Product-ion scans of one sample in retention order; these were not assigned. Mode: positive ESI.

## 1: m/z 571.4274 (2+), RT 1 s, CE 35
133.0853 (71), 173.4578 (100), 173.4692 (28), 177.1113 (47), 221.1373 (29), 221.6387 (16), 283.1740 (18), 502.0382 (16), 563.4130 (28), 664.9101 (16), 673.6390 (17), 717.7454 (16), 921.8182 (16), 949.7223 (17)

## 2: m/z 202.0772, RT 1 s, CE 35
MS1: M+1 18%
53.0380 (3), 56.0344 (3), 87.0214 (4), 104.8923 (4), 118.1387 (3), 202.0770 (100)

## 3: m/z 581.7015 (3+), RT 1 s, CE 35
173.4566 (100), 173.4661 (45), 177.1117 (30), 186.5837 (17), 199.1238 (17), 221.1371 (27), 285.5918 (16), 378.5377 (16), 440.0034 (15), 478.1728 (15), 482.3252 (15), 537.5333 (29), 1378.5515 (17), 1573.7582 (19)

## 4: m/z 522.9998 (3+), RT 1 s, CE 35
133.0850 (100), 147.3358 (28), 147.3450 (38), 147.3548 (50), 147.3623 (57), 147.3721 (39), 147.3814 (30), 173.4597 (65), 177.1115 (72), 192.9900 (30), 392.2062 (30), 760.6876 (33), 971.1385 (35), 973.2529 (33)

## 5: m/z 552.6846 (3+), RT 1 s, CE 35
136.7758 (8), 143.0734 (8), 173.4577 (100), 173.4668 (16), 177.1115 (13), 204.2636 (9), 221.1374 (28), 299.6206 (11), 470.1478 (10), 535.4550 (40), 587.4587 (12), 603.6701 (11), 1535.8125 (13)

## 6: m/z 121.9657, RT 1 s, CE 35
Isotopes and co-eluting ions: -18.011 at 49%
59.9325 (80), 80.0491 (100), 93.0570 (69)

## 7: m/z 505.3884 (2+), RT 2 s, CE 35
133.0852 (100), 173.4562 (27), 173.4644 (27), 177.1113 (46), 186.0161 (16), 221.1373 (26), 239.1465 (15), 273.8377 (15), 283.1731 (15), 352.4128 (15), 362.2213 (37), 362.5339 (19), 503.3056 (20), 591.6954 (15)

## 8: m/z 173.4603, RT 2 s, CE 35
52.8230 (39), 92.9351 (39), 97.6378 (46), 160.4207 (37), 170.4736 (42), 173.4569 (100)

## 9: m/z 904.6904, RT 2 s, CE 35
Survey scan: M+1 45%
119.1446 (55), 123.1105 (64), 133.0853 (67), 138.9290 (56), 262.9869 (73), 565.8788 (93), 613.0923 (80), 712.1600 (91), 880.5388 (100)

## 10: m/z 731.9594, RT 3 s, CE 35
87.0440 (28), 89.0599 (100), 92.9532 (20), 98.8848 (21), 106.9204 (22), 133.0811 (22), 133.0862 (70), 177.1127 (32), 256.8550 (20), 261.1920 (20), 284.9306 (21), 579.4656 (22), 633.4197 (25), 711.2809 (23)

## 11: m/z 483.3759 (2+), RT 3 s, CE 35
133.0853 (36), 144.9729 (7), 152.6550 (7), 172.2298 (8), 173.4618 (100), 177.1111 (16), 226.8262 (10), 283.1744 (21), 285.3418 (9), 315.8664 (10), 415.2529 (10), 434.6960 (9), 788.6603 (11), 817.1098 (10)

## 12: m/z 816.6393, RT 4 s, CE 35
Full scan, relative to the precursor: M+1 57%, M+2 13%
87.1199 (36), 89.0594 (100), 101.1270 (44), 102.9158 (41), 108.9023 (50), 142.9639 (69), 172.9912 (79), 191.1674 (78), 213.1650 (68), 258.0363 (79), 281.8336 (73), 332.3798 (74), 661.9091 (97), 692.3005 (82)

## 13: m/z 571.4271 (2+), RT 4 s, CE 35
133.0852 (92), 162.2683 (12), 173.4576 (100), 173.4667 (15), 177.1114 (33), 179.2672 (12), 199.1246 (15), 222.4411 (13), 236.4822 (17), 302.0454 (12), 316.9751 (13), 617.2710 (16), 635.3858 (18), 860.6535 (15)

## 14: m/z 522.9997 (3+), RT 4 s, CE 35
133.0852 (52), 151.0287 (11), 162.2465 (11), 166.0660 (11), 173.4583 (100), 177.1113 (19), 195.4395 (12), 197.7304 (11), 218.2245 (13), 220.1315 (12), 221.1373 (13), 295.8310 (12), 346.8140 (14), 629.0124 (12)

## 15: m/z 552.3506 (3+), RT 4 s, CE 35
139.9285 (9), 170.5394 (9), 173.4579 (100), 177.1113 (25), 188.7055 (10), 190.0877 (10), 199.1252 (17), 316.9157 (14), 500.7309 (12), 535.4551 (49), 725.0027 (13), 756.9109 (13), 939.3098 (13), 1045.9286 (15)

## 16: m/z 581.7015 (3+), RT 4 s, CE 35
142.0957 (27), 156.0579 (29), 169.8740 (34), 173.4572 (100), 177.1107 (63), 196.6940 (36), 274.7243 (39), 387.0038 (32), 587.7010 (38), 1010.7166 (40), 1312.5275 (43)

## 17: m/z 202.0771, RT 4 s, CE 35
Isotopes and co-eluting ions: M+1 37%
53.1535 (3), 61.2367 (3), 61.6229 (3), 79.1573 (3), 114.5216 (3), 131.6765 (4), 141.7031 (3), 147.3404 (4), 147.3498 (6), 147.3603 (6), 147.3709 (5), 147.3803 (3), 173.4628 (5), 202.0768 (100)

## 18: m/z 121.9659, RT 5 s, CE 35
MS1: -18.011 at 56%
52.9650 (60), 80.0490 (81), 94.0646 (100), 94.9371 (58), 110.0998 (65)

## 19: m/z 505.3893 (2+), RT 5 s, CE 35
133.0851 (77), 173.4612 (100), 177.1112 (32), 218.2172 (33), 222.5101 (30), 240.2908 (31), 240.4670 (32), 249.3914 (30), 362.7236 (31), 362.9333 (35), 381.1163 (31), 444.5546 (30), 469.8352 (34), 886.6234 (40)

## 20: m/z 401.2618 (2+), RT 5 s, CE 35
89.0593 (100), 133.0855 (75), 147.3412 (69), 147.3518 (100), 147.3617 (83), 147.3707 (97), 173.4585 (100), 183.5891 (58), 427.7571 (60), 561.6783 (71), 620.3177 (57), 628.8481 (67), 666.7175 (63), 689.9600 (59)

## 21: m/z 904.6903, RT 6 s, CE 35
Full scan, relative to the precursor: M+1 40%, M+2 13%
95.1190 (49), 115.9719 (53), 142.8728 (68), 358.0255 (91), 585.6416 (85), 592.7985 (100), 802.1211 (98)

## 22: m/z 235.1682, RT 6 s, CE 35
57.0696 (68), 73.0008 (21), 77.0429 (19), 85.9924 (20), 86.0960 (59), 130.9823 (19), 235.1686 (100)

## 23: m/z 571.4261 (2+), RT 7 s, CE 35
133.0852 (56), 140.7138 (18), 141.4296 (25), 150.0509 (22), 151.3709 (23), 158.2520 (20), 162.6434 (20), 173.4632 (100), 185.4039 (22), 221.1372 (28), 270.2700 (28), 340.9074 (24), 357.7904 (28), 681.5449 (28)

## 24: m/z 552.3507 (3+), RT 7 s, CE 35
136.7544 (12), 152.8903 (12), 173.4553 (80), 173.4649 (100), 177.1113 (56), 197.5593 (14), 221.1377 (20), 242.5094 (14), 266.9907 (15), 274.4576 (17), 390.4478 (15), 431.0220 (17), 535.4551 (88), 621.9648 (19)

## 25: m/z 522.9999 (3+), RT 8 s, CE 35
133.0853 (100), 167.8996 (18), 173.4562 (30), 177.1113 (30), 190.0677 (18), 199.1237 (22), 223.3091 (20), 231.1424 (20), 243.1520 (21), 254.2939 (24), 324.0809 (22), 348.3555 (20), 444.5999 (21), 577.2182 (25)

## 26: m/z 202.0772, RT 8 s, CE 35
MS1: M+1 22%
57.0192 (3), 57.0242 (3), 58.9887 (3), 62.0455 (3), 89.0771 (3), 134.0057 (3), 173.0873 (3), 202.0769 (100)

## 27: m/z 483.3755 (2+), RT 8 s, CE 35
133.0851 (42), 142.7614 (13), 172.6614 (13), 173.4576 (100), 173.4667 (20), 177.1113 (20), 206.8689 (13), 221.1374 (21), 284.1780 (17), 319.1871 (13), 503.3029 (17), 591.3585 (14), 835.9141 (16), 963.9225 (13)

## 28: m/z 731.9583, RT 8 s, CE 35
87.0441 (18), 89.0598 (100), 99.9847 (20), 102.0699 (19), 106.9620 (17), 133.0861 (43), 177.1124 (33), 206.9361 (23), 255.0700 (19), 293.0217 (20), 307.1727 (22), 618.5534 (19)

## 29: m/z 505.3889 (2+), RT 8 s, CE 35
133.0853 (68), 173.4596 (100), 177.1115 (41), 199.1236 (12), 206.4217 (10), 221.1372 (11), 240.1426 (10), 279.9591 (12), 362.2213 (49), 503.3059 (12), 547.3311 (17), 591.3496 (13), 647.4139 (12), 888.4324 (12)

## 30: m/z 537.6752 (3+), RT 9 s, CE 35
173.4582 (61), 173.4681 (13), 177.1116 (15), 221.1373 (11), 281.2940 (20), 282.2781 (100), 283.2816 (13), 299.3045 (29), 485.9214 (8), 579.0700 (8), 614.1271 (8), 687.9343 (9), 804.0227 (10), 1294.5847 (8)

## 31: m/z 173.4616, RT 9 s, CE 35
54.8294 (84), 78.8673 (87), 86.7583 (91), 105.1790 (95), 106.7959 (100), 107.9091 (95), 121.0473 (98), 136.9934 (96)

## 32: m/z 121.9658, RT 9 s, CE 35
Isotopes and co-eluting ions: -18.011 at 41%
80.0491 (92), 89.1015 (94), 94.0648 (100), 114.1298 (84)

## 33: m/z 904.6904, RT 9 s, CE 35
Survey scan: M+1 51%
109.9485 (43), 133.0855 (75), 151.8611 (64), 275.8861 (66), 436.0236 (84), 449.3064 (100), 454.0813 (79), 460.4604 (83), 571.9242 (86), 702.5476 (93), 817.4646 (75), 892.6526 (86)

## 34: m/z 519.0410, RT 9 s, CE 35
71.0852 (46), 73.0280 (48), 80.8907 (40), 87.0437 (41), 89.0593 (100), 121.9462 (39), 125.0230 (39), 133.0854 (60), 161.0782 (40), 315.6899 (41), 371.9471 (41), 406.2572 (42), 478.0569 (42), 510.5153 (41)

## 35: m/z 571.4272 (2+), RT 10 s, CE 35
133.0853 (100), 148.9279 (17), 158.4899 (14), 173.4601 (77), 173.4676 (14), 177.1114 (42), 177.6147 (15), 194.3787 (14), 221.1379 (18), 329.5280 (18), 479.8198 (17), 486.3304 (15), 1040.5323 (17), 1068.7362 (15)

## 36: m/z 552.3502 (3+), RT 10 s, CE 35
159.6194 (10), 173.4623 (100), 177.1117 (25), 182.4598 (10), 196.2633 (11), 221.1369 (16), 281.0900 (11), 295.1599 (10), 363.8252 (11), 535.4554 (42), 585.5720 (11), 696.4257 (13), 769.4609 (11), 1650.1570 (14)

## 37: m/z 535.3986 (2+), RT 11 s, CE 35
133.0853 (56), 144.4439 (12), 173.4562 (100), 173.4658 (64), 177.1113 (34), 222.6978 (14), 233.2486 (14), 261.3641 (13), 406.7505 (17), 422.3187 (19), 626.4609 (18), 707.1751 (17), 836.7303 (18), 1045.3380 (18)

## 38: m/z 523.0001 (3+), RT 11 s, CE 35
133.0852 (55), 154.7168 (13), 170.9645 (13), 173.4549 (65), 173.4644 (100), 177.1111 (34), 199.1246 (21), 221.1378 (28), 250.2094 (14), 309.2481 (14), 402.0442 (17), 425.4045 (15), 1026.2950 (16), 1212.9435 (14)

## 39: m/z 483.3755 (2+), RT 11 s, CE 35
114.3376 (19), 133.0851 (87), 163.7596 (37), 173.4603 (100), 177.1118 (45), 205.8206 (25), 212.5766 (24), 283.1733 (47), 284.1770 (44), 417.1517 (32), 466.9674 (31), 495.2323 (36), 563.7383 (31), 776.6294 (34)

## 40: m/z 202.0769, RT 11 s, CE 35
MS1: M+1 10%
59.3660 (3), 60.1601 (3), 74.2144 (3), 78.4046 (3), 88.6140 (3), 104.4037 (3), 126.8671 (3), 147.3431 (4), 147.3531 (5), 147.3625 (5), 147.3723 (3), 173.4630 (4), 184.4909 (3), 202.0769 (100)

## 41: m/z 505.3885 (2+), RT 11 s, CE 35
133.0853 (93), 173.4573 (100), 173.4663 (31), 177.1113 (48), 221.1373 (35), 341.3408 (22), 362.2212 (33), 503.3075 (19), 547.7515 (18), 635.3854 (18), 824.4722 (17), 827.0215 (18), 867.8526 (21), 996.8087 (18)

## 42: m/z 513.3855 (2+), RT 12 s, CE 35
122.4642 (12), 133.0855 (32), 137.6416 (14), 140.7587 (13), 160.1983 (16), 168.9772 (12), 173.4567 (100), 173.4661 (49), 185.8968 (12), 187.0629 (16), 188.1957 (13), 465.3298 (17), 608.8378 (18), 632.4460 (20)

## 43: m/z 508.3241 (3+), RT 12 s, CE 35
133.0853 (58), 173.4540 (22), 173.4632 (100), 177.1114 (43), 199.1247 (28), 221.1380 (20), 239.1475 (21), 293.4871 (15), 308.2640 (13), 491.4292 (54), 565.3439 (14), 565.4788 (17), 744.6855 (13), 757.0057 (16)

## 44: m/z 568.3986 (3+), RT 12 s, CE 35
144.3967 (20), 156.3295 (24), 173.4558 (100), 173.4655 (90), 177.1112 (64), 179.2191 (24), 196.5717 (23), 313.3096 (32), 327.2006 (32), 514.4150 (30), 551.4506 (84), 592.1679 (30), 669.2577 (30), 987.5932 (36)

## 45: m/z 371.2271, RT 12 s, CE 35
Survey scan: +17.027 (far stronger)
67.0312 (53), 79.1006 (51), 88.9337 (58), 89.0593 (100), 121.8894 (56), 133.0854 (68), 240.1049 (53), 312.6676 (59)

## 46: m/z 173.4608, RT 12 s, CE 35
51.6460 (29), 53.5770 (34), 62.4918 (33), 66.6568 (29), 68.9650 (29), 70.7247 (43), 76.6461 (30), 95.5474 (25), 112.5645 (27), 113.5197 (30), 119.5709 (28), 128.6311 (28), 128.6847 (28), 173.4600 (100)

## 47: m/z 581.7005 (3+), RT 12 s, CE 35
173.4570 (77), 173.4639 (61), 177.1116 (100), 194.8202 (50), 208.8723 (60), 230.3930 (51), 234.0370 (56), 333.3342 (56), 419.4570 (63), 501.8458 (49), 753.2489 (74), 818.6852 (65), 947.8389 (73), 1112.2783 (59)

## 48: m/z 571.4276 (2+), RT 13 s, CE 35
133.0852 (97), 173.4570 (100), 173.4662 (44), 177.1115 (70), 221.1375 (48), 283.1731 (31), 342.3442 (28), 561.4218 (22), 563.4166 (24), 618.7809 (22), 696.4339 (23), 772.6423 (22), 820.0399 (20), 1068.0410 (22)

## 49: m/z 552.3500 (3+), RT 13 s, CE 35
155.8712 (19), 162.0723 (20), 171.1486 (19), 173.4556 (56), 173.4648 (73), 177.1115 (69), 192.9688 (18), 221.1375 (22), 248.2330 (20), 357.2848 (20), 535.4547 (100), 550.1715 (25), 779.3650 (20), 1086.3781 (26)

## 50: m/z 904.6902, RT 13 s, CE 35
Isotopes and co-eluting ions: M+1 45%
96.0770 (54), 118.9931 (56), 219.2413 (87), 474.3307 (100), 639.1998 (91), 736.5685 (96), 902.6893 (93)

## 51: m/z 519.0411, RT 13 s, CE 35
89.0594 (100), 106.9946 (47), 133.0852 (57), 155.9266 (46), 156.9318 (40), 183.2179 (47), 219.8038 (45)

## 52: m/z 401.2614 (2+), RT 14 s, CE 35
89.0591 (18), 133.0852 (26), 139.5068 (11), 142.5997 (12), 173.4589 (100), 177.1115 (15), 183.2532 (11), 223.4381 (12), 271.1798 (11), 302.6625 (15), 344.4834 (14), 461.5901 (17), 528.0374 (13), 733.1348 (15)

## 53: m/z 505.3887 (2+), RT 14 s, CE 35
133.0852 (100), 173.4611 (34), 177.1113 (36), 178.9393 (10), 199.1243 (15), 220.1749 (9), 221.1378 (25), 275.1396 (10), 362.2212 (42), 362.7235 (12), 370.7340 (11), 503.3053 (19), 785.9671 (10), 876.0317 (13)

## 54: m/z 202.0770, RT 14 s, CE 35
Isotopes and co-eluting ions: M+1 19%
103.8799 (3), 176.7948 (3), 191.1265 (3), 202.0770 (100)

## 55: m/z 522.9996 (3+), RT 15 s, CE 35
133.0852 (40), 157.0857 (8), 173.4604 (100), 177.1114 (28), 179.4023 (9), 199.1248 (13), 221.1372 (14), 256.0179 (9), 409.6360 (8), 417.0346 (9), 622.8942 (9), 649.3253 (10), 713.1632 (10), 753.8139 (10)

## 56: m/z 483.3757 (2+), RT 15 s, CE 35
127.6915 (15), 133.0853 (68), 162.3688 (16), 173.4561 (100), 173.4657 (68), 215.9899 (18), 220.5898 (17), 283.1743 (28), 284.1777 (25), 340.2081 (32), 342.5283 (18), 432.2302 (24), 433.6813 (22), 829.6953 (21)

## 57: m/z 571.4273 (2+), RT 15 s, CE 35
117.0904 (18), 133.0853 (100), 134.0886 (25), 173.4633 (21), 177.1114 (61), 199.6259 (15), 221.1375 (18), 242.2224 (13), 277.4604 (13), 321.9171 (14), 428.7589 (13), 540.9503 (13), 608.3766 (14), 949.7198 (20)

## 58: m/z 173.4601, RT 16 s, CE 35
68.2418 (9), 96.2987 (8), 104.5689 (9), 143.7414 (10), 151.7094 (11), 165.2997 (10), 167.0189 (11), 173.4596 (100)

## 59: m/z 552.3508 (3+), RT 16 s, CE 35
143.3207 (12), 144.0879 (10), 173.4539 (25), 173.4634 (100), 177.1115 (28), 202.4750 (12), 221.1379 (22), 255.7950 (14), 302.4185 (13), 330.9461 (13), 394.2250 (14), 473.0829 (14), 535.4558 (70), 1575.3090 (15)

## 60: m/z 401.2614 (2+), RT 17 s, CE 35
89.0592 (22), 96.7112 (8), 102.9086 (7), 107.2651 (8), 117.0833 (8), 133.0853 (29), 146.4957 (10), 173.4553 (84), 173.4649 (100), 174.4793 (10), 205.9614 (12), 213.8801 (12), 268.4979 (12), 379.8272 (15)

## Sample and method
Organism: Homo sapiens
Instrument: Obitrap ID-X Tribrid
Material: tibial bone
Decomposition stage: Skeletonised
Time: 219 days post-mortem
Clinical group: deceased body donor
Method: HILIC, positive ESI, metabolomics
Dataset: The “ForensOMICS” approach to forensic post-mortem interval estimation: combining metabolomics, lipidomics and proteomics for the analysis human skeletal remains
